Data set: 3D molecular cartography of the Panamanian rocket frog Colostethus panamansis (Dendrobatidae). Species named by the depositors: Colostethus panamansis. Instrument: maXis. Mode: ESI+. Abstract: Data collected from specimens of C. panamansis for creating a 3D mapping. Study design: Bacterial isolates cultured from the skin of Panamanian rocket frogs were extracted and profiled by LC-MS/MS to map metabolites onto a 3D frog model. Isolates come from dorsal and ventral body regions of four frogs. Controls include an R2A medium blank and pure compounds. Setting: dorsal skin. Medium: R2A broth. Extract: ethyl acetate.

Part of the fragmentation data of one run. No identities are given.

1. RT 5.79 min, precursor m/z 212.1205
125.0814, 1.00
126.0691, 0.07
126.0877, 0.11
134.0700, 0.09
138.1147, 0.06
153.0767, 0.10
164.0597, 0.05
166.9628, 0.13
168.0692, 0.14
169.0691, 0.05
170.0891, 0.06
171.0899, 0.08
184.1688, 0.06
184.9694, 0.05
186.0809, 0.14
195.0937, 0.58
196.0957, 0.05
202.9866, 0.10

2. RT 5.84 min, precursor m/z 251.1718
110.0806, 1.00
111.0832, 0.05
166.0744, 0.09
178.1487, 0.26
179.1517, 0.05
223.1772, 0.05
251.1730, 0.33

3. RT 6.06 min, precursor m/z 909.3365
127.0455, 0.08
190.0903, 0.06
204.1154, 0.05
207.0243, 0.13
225.0384, 0.56
226.0280, 0.07
243.0471, 0.95
295.1182, 0.05
345.2202, 0.05
405.1141, 1.00
406.1112, 0.07
567.1956, 0.07
568.1894, 0.07
577.8230, 0.07
580.9623, 0.08
662.3911, 0.06
740.5890, 0.07
893.3093, 0.05

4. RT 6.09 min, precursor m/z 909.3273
98.9939, 0.07
127.0486, 0.15
207.0210, 0.06
225.0361, 1.00
226.0333, 0.12
243.0476, 0.59
261.0667, 0.11
399.2415, 0.04
405.1164, 0.63
406.1028, 0.09
406.1276, 0.12
407.1194, 0.08
567.1789, 0.04

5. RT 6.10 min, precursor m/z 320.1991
98.0672, 0.06
112.0941, 0.08
127.1449, 0.06
136.0884, 0.10
146.0761, 0.11
155.1010, 0.07
188.1199, 0.08
216.1189, 0.10
217.1080, 0.06
233.1482, 0.45
234.1547, 0.06
249.8922, 0.06
260.1587, 0.08
261.1463, 1.00
262.1532, 0.19
303.1792, 0.12
315.1149, 0.06
320.1973, 0.20

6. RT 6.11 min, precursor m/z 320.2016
98.0694, 0.31
100.0904, 0.06
134.0712, 0.13
136.0867, 0.08
146.0655, 0.07
155.0958, 0.10
174.0711, 0.14
188.1199, 0.11
216.1225, 0.13
233.1494, 0.32
234.1423, 0.08
260.1622, 0.10
261.1467, 1.00
262.1476, 0.39
275.1779, 0.06
278.1670, 0.07
303.1668, 0.08
320.2023, 0.43

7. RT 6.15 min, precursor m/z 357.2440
99.1040, 0.08
129.1139, 0.28
130.0979, 0.47
142.0304, 0.09
147.1237, 0.19
156.1335, 0.10
182.0329, 0.07
183.1282, 1.00
187.1165, 0.15
189.1026, 0.08
194.0279, 0.10
210.1134, 0.09
211.1289, 0.11
213.1458, 0.09
246.2005, 0.07
246.9262, 0.08
340.2231, 0.09
357.2474, 0.76

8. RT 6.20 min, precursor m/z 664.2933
102.0633, 0.24
130.0609, 0.14
148.0741, 0.30
167.0944, 0.13
195.0925, 0.19
213.1058, 0.35
231.1191, 0.40
241.1032, 0.91
242.1054, 0.10
259.1152, 1.00
260.1253, 0.12
352.1514, 0.18
370.1621, 0.29
371.1675, 0.11
388.1716, 0.31
406.1787, 0.07
517.2310, 0.12
622.0940, 0.13

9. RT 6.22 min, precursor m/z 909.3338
98.9925, 0.08
127.0509, 0.22
207.0225, 0.10
225.0358, 1.00
226.0370, 0.07
243.0486, 0.68
244.0512, 0.09
261.0601, 0.04
405.1164, 0.85
406.1165, 0.12
567.1832, 0.11
729.2713, 0.05

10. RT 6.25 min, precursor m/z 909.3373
98.9934, 0.09
109.0400, 0.04
127.0495, 0.25
207.0231, 0.13
225.0364, 1.00
226.0408, 0.06
243.0479, 0.74
405.1165, 0.71
406.1294, 0.05
567.1839, 0.16

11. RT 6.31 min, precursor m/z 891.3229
127.0498, 0.34
225.0369, 0.80
225.1066, 0.08
226.0322, 0.13
243.0479, 1.00
244.0562, 0.13
253.0887, 0.07
388.1765, 0.07
405.1150, 0.55
406.1054, 0.09
435.9557, 0.07
547.9116, 0.07
548.0464, 0.08
567.1776, 0.10
587.9792, 0.07
621.1132, 0.07
664.2615, 0.07
791.2297, 0.09

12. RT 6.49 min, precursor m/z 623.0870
269.9602, 0.05
289.9705, 0.06
290.9520, 0.06
329.9870, 0.05
331.9833, 0.11
351.9913, 0.08
353.9857, 0.05
394.0052, 0.21
414.0130, 0.15
416.0085, 0.14
456.0288, 0.18
458.0247, 0.06
476.0367, 0.24
478.0318, 0.35
540.0538, 0.85
541.0571, 0.10
558.0652, 0.33
623.0865, 1.00

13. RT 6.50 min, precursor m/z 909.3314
98.9923, 0.06
127.0499, 0.25
207.0234, 0.07
225.0354, 1.00
226.0406, 0.09
243.0479, 0.76
244.0532, 0.08
261.0599, 0.07
405.1140, 0.88
406.1171, 0.10
567.1844, 0.11

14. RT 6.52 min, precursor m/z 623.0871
269.9597, 0.05
287.9737, 0.04
289.9685, 0.08
331.9817, 0.13
351.9906, 0.10
353.9873, 0.06
394.0043, 0.22
414.0113, 0.14
416.0083, 0.13
456.0279, 0.20
458.0237, 0.05
476.0361, 0.21
478.0313, 0.39
479.0285, 0.05
540.0532, 0.89
541.0558, 0.09
558.0666, 0.31
623.0862, 1.00

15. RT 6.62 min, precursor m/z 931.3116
136.0662, 0.15
155.0955, 0.21
225.0183, 0.11
365.1417, 0.14
388.2342, 0.11
427.1173, 0.38
428.0909, 0.14
527.2153, 0.11
527.2753, 0.12
528.2064, 0.11
571.1653, 0.11
589.1754, 1.00
590.2054, 0.21
608.1304, 0.10
611.0024, 0.15
751.2395, 0.20
752.1393, 0.13
769.2689, 0.77

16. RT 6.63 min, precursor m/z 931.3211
155.0901, 0.08
201.1146, 0.09
365.1317, 0.07
427.0823, 0.26
526.9041, 0.07
546.9575, 0.06
558.8242, 0.07
589.1748, 0.34
590.1710, 0.07
607.1816, 0.22
608.1688, 0.06
687.7316, 0.07
751.2424, 0.24
752.2545, 0.06
769.2565, 0.37
770.1918, 0.12
770.2559, 0.15
931.3174, 1.00

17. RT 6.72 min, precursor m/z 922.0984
155.0918, 0.08
191.1213, 0.05
201.1064, 0.18
231.1064, 0.05
243.0461, 0.06
262.8870, 0.07
262.9124, 0.05
368.1576, 0.07
477.0639, 0.06
495.0126, 0.05
567.1871, 0.13
572.9182, 0.06
580.0386, 0.06
602.5295, 0.10
618.3456, 0.06
622.1542, 0.06
830.0558, 0.07
922.0966, 1.00

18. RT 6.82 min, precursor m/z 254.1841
98.0670, 0.07
125.0831, 0.12
127.1001, 0.05
167.1297, 0.13
195.1311, 1.00
196.1351, 0.14
254.1809, 0.13

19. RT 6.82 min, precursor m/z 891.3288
127.0494, 0.48
135.1701, 0.09
156.1017, 0.06
171.0210, 0.10
205.0786, 0.08
225.0398, 1.00
225.1123, 0.09
243.0493, 0.87
244.0436, 0.10
316.9629, 0.07
329.2097, 0.07
405.1181, 0.84
405.8666, 0.08
406.1215, 0.17
531.9243, 0.07
567.1903, 0.12
568.1696, 0.07
654.2813, 0.08

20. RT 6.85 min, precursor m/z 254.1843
98.0722, 0.06
125.0827, 0.17
167.1302, 0.20
195.1279, 1.00
196.1327, 0.15
197.1387, 0.05
237.1485, 0.04

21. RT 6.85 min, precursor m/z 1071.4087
127.0523, 0.08
208.0217, 0.06
225.0344, 0.54
243.0500, 0.36
261.0549, 0.06
375.1898, 0.09
405.1169, 1.00
406.1147, 0.07
406.1435, 0.09
567.1832, 0.27
606.9709, 0.07
623.3484, 0.07
685.8776, 0.06
706.9735, 0.07
729.2408, 0.15
730.2328, 0.10
773.6746, 0.07
892.2789, 0.07

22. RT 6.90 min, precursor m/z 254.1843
98.0696, 0.05
125.0814, 0.14
167.1325, 0.18
195.1291, 1.00
196.1321, 0.14
254.1837, 0.11

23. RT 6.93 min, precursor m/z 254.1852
98.0690, 0.06
125.0809, 0.17
167.1324, 0.20
194.1487, 0.10
195.1308, 1.00
196.1363, 0.11
254.1865, 0.17

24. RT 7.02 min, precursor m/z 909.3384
98.9906, 0.07
127.0507, 0.28
129.0543, 0.05
145.0697, 0.04
195.1281, 0.04
207.0229, 0.16
225.0372, 1.00
243.0134, 0.09
243.0492, 0.94
244.0500, 0.06
261.0588, 0.07
405.1213, 0.99
406.1245, 0.11
567.1634, 0.06
567.1980, 0.08
729.2700, 0.04

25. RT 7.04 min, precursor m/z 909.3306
98.9941, 0.08
127.0506, 0.25
166.1029, 0.05
207.0213, 0.10
215.0310, 0.04
225.0372, 1.00
225.0956, 0.04
225.1393, 0.04
226.0390, 0.05
228.0342, 0.04
243.0521, 0.87
244.0538, 0.07
261.0713, 0.07
313.1159, 0.06
405.1146, 0.78
406.1288, 0.16
567.1699, 0.19
729.2287, 0.07

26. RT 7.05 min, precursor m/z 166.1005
103.0630, 0.56
104.0672, 0.10
118.0774, 0.06
120.0906, 1.00
121.0909, 0.15
149.0538, 0.06
150.1061, 0.08
151.0368, 0.05
155.0366, 0.05

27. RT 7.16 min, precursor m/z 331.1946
103.0649, 0.05
105.0419, 0.04
120.0905, 1.00
121.0969, 0.12
149.0756, 0.05
166.1006, 0.30
167.1022, 0.05
201.1416, 0.04

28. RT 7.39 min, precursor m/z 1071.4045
127.0509, 0.05
145.0571, 0.05
166.0981, 0.16
225.0353, 0.70
226.0351, 0.13
243.0484, 0.52
261.0609, 0.18
325.1344, 0.05
405.1184, 1.00
405.2141, 0.04
406.1163, 0.13
567.1859, 0.17
596.0349, 0.05
659.2062, 0.04
727.9619, 0.04
729.2565, 0.14
892.9464, 0.05
1031.9915, 0.04

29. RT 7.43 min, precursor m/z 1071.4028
127.0495, 0.12
130.0030, 0.05
166.1037, 0.13
167.1029, 0.05
215.0388, 0.17
225.0344, 0.33
225.0908, 0.08
225.1618, 0.05
243.0487, 0.49
243.9484, 0.05
305.1835, 0.05
326.1411, 0.05
405.1193, 1.00
405.1927, 0.08
406.1080, 0.06
567.1908, 0.28
703.0718, 0.07
729.2123, 0.07

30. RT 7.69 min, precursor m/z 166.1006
103.0621, 0.35
104.0665, 0.08
120.0908, 1.00
133.0227, 0.04
140.0418, 0.04
151.0378, 0.11

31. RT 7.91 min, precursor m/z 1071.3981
98.9918, 0.11
199.1485, 0.04
207.0117, 0.05
210.0765, 0.06
225.0332, 0.43
243.0485, 0.61
325.1497, 0.05
405.1174, 1.00
407.1193, 0.06
531.1606, 0.05
566.6703, 0.05
567.1896, 0.28
568.1784, 0.05
729.2471, 0.09
751.2550, 0.04
891.3090, 0.07

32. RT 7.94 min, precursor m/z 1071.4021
127.0491, 0.05
225.0370, 0.54
243.0496, 0.59
244.0557, 0.05
261.0594, 0.06
332.1959, 0.04
369.0865, 0.06
377.9389, 0.05
405.1135, 1.00
406.0764, 0.05
406.1187, 0.19
407.1157, 0.06
546.5900, 0.06
567.1806, 0.30
567.7574, 0.06
568.1716, 0.06
729.2498, 0.13
1035.3302, 0.05

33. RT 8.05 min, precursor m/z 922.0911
210.0824, 0.05
215.0231, 0.05
256.2117, 0.07
259.9594, 0.06
362.9906, 0.05
452.9127, 0.06
464.9299, 0.07
575.9412, 0.04
584.1096, 0.04
596.6248, 0.04
612.9368, 0.05
661.2404, 0.04
678.0170, 0.06
761.1840, 0.05
892.0421, 0.05
922.0915, 1.00

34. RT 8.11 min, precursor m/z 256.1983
98.0668, 0.10
98.0975, 0.04
112.0848, 0.04
124.1205, 0.11
127.0944, 0.10
152.1187, 0.12
155.0556, 0.04
169.1478, 0.88
170.1502, 0.06
196.9477, 0.04
197.1445, 1.00
198.1536, 0.10
202.9822, 0.04
239.1722, 0.08
240.1643, 0.04

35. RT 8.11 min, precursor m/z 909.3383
98.9919, 0.14
127.0483, 0.16
225.0351, 1.00
243.0485, 0.59
244.0538, 0.09
261.0587, 0.08
298.0739, 0.09
355.9281, 0.08
372.9688, 0.09
392.2057, 0.08
405.1176, 0.51
428.0742, 0.10
479.0913, 0.08
567.1727, 0.08
568.2361, 0.11
570.1243, 0.09
588.2646, 0.09
602.0464, 0.08

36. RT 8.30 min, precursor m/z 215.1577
96.0807, 0.04
98.0894, 0.06
110.0741, 0.05
125.0816, 1.00
126.0855, 0.11
130.0752, 0.07
142.0886, 0.05
145.0917, 0.04
153.0811, 0.07
158.0775, 0.05
158.1067, 0.04
171.0589, 0.05
173.1258, 0.08
195.0719, 0.05
195.0945, 0.15
198.1239, 0.04
213.1076, 0.06
213.1356, 0.05

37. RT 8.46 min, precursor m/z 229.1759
109.0914, 0.07
112.1221, 0.06
125.0795, 0.07
132.1175, 0.10
136.1291, 0.08
139.1336, 0.06
141.1039, 0.07
153.1165, 0.10
159.1034, 0.06
164.0833, 0.08
167.1670, 0.06
168.1768, 0.07
181.1156, 0.21
183.1272, 0.08
183.1679, 0.10
185.1202, 0.09
211.1094, 0.07
229.1756, 1.00

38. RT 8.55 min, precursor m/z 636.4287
116.0803, 0.09
167.0957, 0.07
184.1238, 0.16
197.1456, 0.40
211.1641, 0.13
212.1211, 1.00
213.1219, 0.16
230.1349, 0.13
231.1372, 0.07
263.1613, 0.10
292.2278, 0.07
310.1681, 0.11
310.2408, 0.10
327.1947, 0.79
328.2000, 0.13
440.2866, 0.09
521.3533, 0.13
636.4269, 0.44

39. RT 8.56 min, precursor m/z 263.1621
103.0650, 0.13
116.0810, 0.10
120.0913, 1.00
121.0938, 0.12
130.0623, 0.05
166.1023, 0.05
263.1627, 0.22

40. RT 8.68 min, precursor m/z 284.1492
116.0814, 0.46
127.0952, 0.07
136.0652, 0.05
137.0785, 0.07
138.1018, 0.08
141.0749, 0.07
155.1317, 0.10
162.0594, 0.07
169.0747, 0.09
173.1069, 0.45
179.0990, 0.06
183.0943, 0.06
183.1300, 1.00
184.1322, 0.05
188.0821, 0.05
195.1138, 0.06
222.1186, 0.06
237.1773, 0.05

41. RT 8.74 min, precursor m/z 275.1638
120.0905, 0.53
130.0769, 0.13
132.0910, 1.00
133.0946, 0.12
134.1057, 0.06
150.1035, 0.06
161.0938, 0.07
164.0942, 0.05
172.0915, 0.06
178.1021, 0.13
186.1077, 0.11
201.1548, 0.08
212.1280, 0.05
213.1219, 0.05
229.1502, 0.06
231.1324, 0.17
259.1324, 0.06
275.1617, 0.25

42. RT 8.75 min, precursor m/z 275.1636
103.0654, 0.10
105.0812, 0.09
120.0913, 0.92
121.0944, 0.09
130.0766, 0.09
132.0928, 1.00
144.0958, 0.07
146.0754, 0.21
150.1028, 0.10
158.0744, 0.08
178.1020, 0.16
186.0808, 0.07
186.1045, 0.10
194.1270, 0.07
201.1551, 0.11
217.1156, 0.07
231.1336, 0.27
259.1216, 0.13

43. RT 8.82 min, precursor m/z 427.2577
136.0730, 0.09
140.0840, 0.11
150.0886, 0.11
167.0967, 0.08
169.1504, 0.10
185.1074, 0.06
197.1456, 0.10
215.1583, 1.00
216.1609, 0.07
227.1553, 0.07
295.1396, 0.04

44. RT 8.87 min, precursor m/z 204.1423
119.0462, 0.18
136.0726, 1.00
137.0559, 0.13
148.0724, 0.13
170.0744, 0.05

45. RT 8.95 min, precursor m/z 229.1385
95.0943, 0.05
98.0556, 0.07
113.0426, 0.21
113.1171, 0.18
114.0447, 0.07
125.0810, 0.29
125.1198, 0.07
138.1021, 0.08
141.1139, 0.75
142.1203, 0.19
153.0843, 0.08
153.1132, 0.08
181.1142, 1.00
181.1479, 0.05
182.0737, 0.06
182.1165, 0.22
211.1247, 0.22
227.1610, 0.14

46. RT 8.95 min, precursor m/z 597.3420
101.0781, 0.08
167.0948, 0.05
183.1660, 0.07
209.1146, 0.06
213.1086, 0.12
229.1747, 1.00
230.1800, 0.10
241.1047, 0.16
258.1302, 0.05
292.1556, 0.04
339.2330, 0.07
340.2143, 0.05
369.1722, 0.20

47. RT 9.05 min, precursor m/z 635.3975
209.1080, 0.04
217.1379, 0.44
218.1441, 0.05
296.1876, 0.06
314.2015, 1.00
315.2044, 0.13
391.2736, 0.07
419.2692, 0.05
427.2961, 0.06
617.3863, 0.05

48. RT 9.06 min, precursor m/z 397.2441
116.0804, 1.00
120.0917, 0.46
121.0949, 0.15
143.1349, 0.15
152.1211, 0.12
170.1318, 0.28
174.0772, 0.16
181.0794, 0.15
196.0774, 0.20
206.1110, 0.14
210.1294, 0.31
211.1260, 0.20
211.1630, 0.85
229.1697, 0.19
235.1360, 0.18
250.0656, 0.14
251.1664, 0.13
280.1726, 0.12

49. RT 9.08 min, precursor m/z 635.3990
209.1102, 0.04
211.1634, 0.06
217.1371, 0.36
296.1860, 0.11
314.1999, 1.00
315.2029, 0.12
391.2732, 0.05
419.2675, 0.08
617.3881, 0.04

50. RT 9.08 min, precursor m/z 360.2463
116.0778, 0.18
122.0671, 0.08
130.0989, 0.08
139.0627, 0.15
142.0953, 0.10
153.1130, 0.10
155.1324, 0.20
156.1185, 0.09
167.0926, 0.08
168.1291, 0.09
170.1294, 0.08
181.0682, 0.09
181.1149, 0.14
184.1104, 0.08
188.0863, 0.09
201.1411, 1.00
209.0786, 0.08
301.1486, 0.09

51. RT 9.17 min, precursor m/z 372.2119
102.0651, 0.46
129.0757, 0.29
130.0619, 0.13
132.1121, 0.32
137.0854, 0.10
148.0691, 0.09
167.0958, 0.74
168.0885, 0.15
170.0760, 0.11
195.0933, 0.83
197.1460, 1.00
198.1466, 0.09
200.1414, 0.10
211.1668, 0.16
213.1044, 0.32
241.1009, 0.14
241.1770, 0.11
243.1533, 0.25

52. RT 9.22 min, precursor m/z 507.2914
152.0446, 0.06
265.1399, 1.00
266.1436, 0.10
267.1531, 0.27

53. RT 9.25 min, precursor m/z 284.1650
103.0629, 0.13
130.0761, 1.00
131.0775, 0.09
132.0941, 0.04
137.0574, 0.17
138.0282, 0.05
152.1218, 0.06
170.0744, 0.05
197.1446, 0.05

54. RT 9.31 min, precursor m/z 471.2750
116.0806, 0.55
120.0914, 0.57
129.0771, 0.11
130.0783, 0.11
148.0745, 0.32
169.1451, 0.16
181.1126, 0.29
197.1451, 0.39
209.1127, 0.15
211.1255, 0.11
213.1430, 1.00
214.1421, 0.15
225.1447, 0.10
231.1283, 0.13
247.1451, 0.13
263.1647, 0.25
297.1750, 0.30
301.1005, 0.59

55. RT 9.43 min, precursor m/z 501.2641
102.0642, 0.32
120.0912, 0.06
130.0603, 0.36
148.0734, 0.40
149.0782, 0.07
195.0980, 0.08
197.1467, 1.00
198.1489, 0.11
213.1081, 0.11
225.1397, 0.14
231.1347, 0.11
241.1019, 0.54
243.1061, 0.12
259.1164, 0.68
260.1191, 0.20
280.1717, 0.11
281.1429, 0.07
354.2080, 0.07

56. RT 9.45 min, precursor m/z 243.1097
130.0757, 0.05
145.0887, 0.17
157.0780, 0.04
170.0869, 0.23
172.1019, 1.00
173.1049, 0.10
190.1136, 0.06
197.1458, 0.05
198.0838, 0.76
199.0859, 0.08
200.0988, 0.12
216.0957, 0.90
217.0989, 0.10
243.1091, 0.68

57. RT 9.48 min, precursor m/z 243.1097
103.0621, 0.06
130.0757, 0.10
145.0906, 0.18
157.0822, 0.06
170.0888, 0.27
172.1019, 1.00
173.1017, 0.14
190.1150, 0.10
197.1439, 0.07
198.0830, 0.60
199.0926, 0.14
200.0893, 0.15
216.0961, 0.91
217.1006, 0.12
217.1563, 0.07
225.0938, 0.05
241.1425, 0.07
243.1095, 0.63

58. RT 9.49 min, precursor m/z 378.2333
120.0920, 0.14
141.9787, 0.07
156.1307, 0.07
166.0676, 0.09
186.0740, 0.07
202.1023, 0.08
206.1026, 0.09
206.2212, 0.08
219.1274, 0.08
247.1252, 0.23
265.1387, 0.52
286.0809, 0.08
306.2647, 0.32
308.2838, 0.21
309.2903, 0.11
360.3207, 1.00
361.3223, 0.20
378.2333, 0.74

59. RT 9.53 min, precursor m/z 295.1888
130.0754, 0.09
134.0464, 0.06
136.0778, 0.06
138.0615, 0.06
140.1197, 0.07
152.0596, 0.18
161.1214, 0.07
163.0983, 0.17
168.0949, 0.07
180.0543, 0.14
180.0811, 0.06
182.0941, 1.00
183.0930, 0.11
193.1308, 0.07
212.0895, 0.06
220.0982, 0.06
230.1842, 0.06
295.1872, 0.79

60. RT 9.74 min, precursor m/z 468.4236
141.1196, 0.05
197.1827, 0.06
225.1802, 0.23
226.1902, 0.05
265.1073, 0.04
408.3946, 1.00
409.3980, 0.26
468.4255, 0.21
